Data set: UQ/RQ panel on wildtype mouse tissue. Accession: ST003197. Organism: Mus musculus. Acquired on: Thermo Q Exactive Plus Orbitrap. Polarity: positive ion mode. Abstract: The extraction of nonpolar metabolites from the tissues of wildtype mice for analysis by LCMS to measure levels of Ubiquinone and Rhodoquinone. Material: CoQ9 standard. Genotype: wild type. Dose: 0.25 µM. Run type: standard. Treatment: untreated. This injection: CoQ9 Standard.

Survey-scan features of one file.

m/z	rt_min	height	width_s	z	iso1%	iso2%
925.682	4.27	3.7e4	9	-	-	-
811.564	4.27	3.6e4	10	-	-	-
840.687	4.27	3.5e4	14	-	-	-
808.587	4.27	3.4e4	25	2	53	-
843.599	4.27	3.4e4	4	-	-	-
837.608	4.27	3.3e4	9	-	-	-
794.571	4.27	3.1e4	6	-	-	-
783.568	4.27	2.7e4	6	-	-	-
704.517	4.27	2.4e4	20	-	-	-
956.734	4.27	2.4e4	20	-	-	-
741.572	4.27	1.9e4	4	-	-	-
682.597	4.27	1.9e4	25	-	-	-
879.628	4.28	2.6e4	6	-	-	-
663.015	4.28	2.5e4	12	-	-	-
810.115	4.28	2.1e4	3	-	-	-
810.667	4.28	2.1e4	4	-	-	-
726.585	4.28	1.7e4	10	-	-	-
771.615	4.29	3.6e4	7	-	-	-
652.555	4.29	3.0e4	15	1	38	-
821.611	4.29	2.8e4	7	-	-	-
803.594	4.29	2.5e4	6	-	-	-
769.602	4.29	2.3e4	6	-	-	-
797.662	4.29	2.3e4	7	-	-	-
715.553	4.29	2.1e4	12	-	-	-
622.544	4.29	2.1e4	12	-	-	-
710.602	4.29	2.0e4	4	-	-	-
696.589	4.29	1.9e4	8	-	-	-
983.573	4.29	1.9e4	4	1	69	-
697.509	4.29	1.7e4	2	-	-	-
699.407	4.30	3.7e4	27	-	-	-
855.632	4.30	3.4e4	8	-	-	-
872.755	4.30	3.3e4	7	-	-	-
888.764	4.30	3.2e4	6	-	-	-
693.454	4.30	3.1e4	15	-	-	-
746.554	4.30	2.7e4	7	-	-	-
950.711	4.30	2.4e4	6	-	-	-
791.554	4.30	2.4e4	13	-	-	-
948.687	4.30	2.4e4	9	-	-	-
946.721	4.30	2.3e4	20	-	-	-
955.714	4.30	2.3e4	4	-	-	-
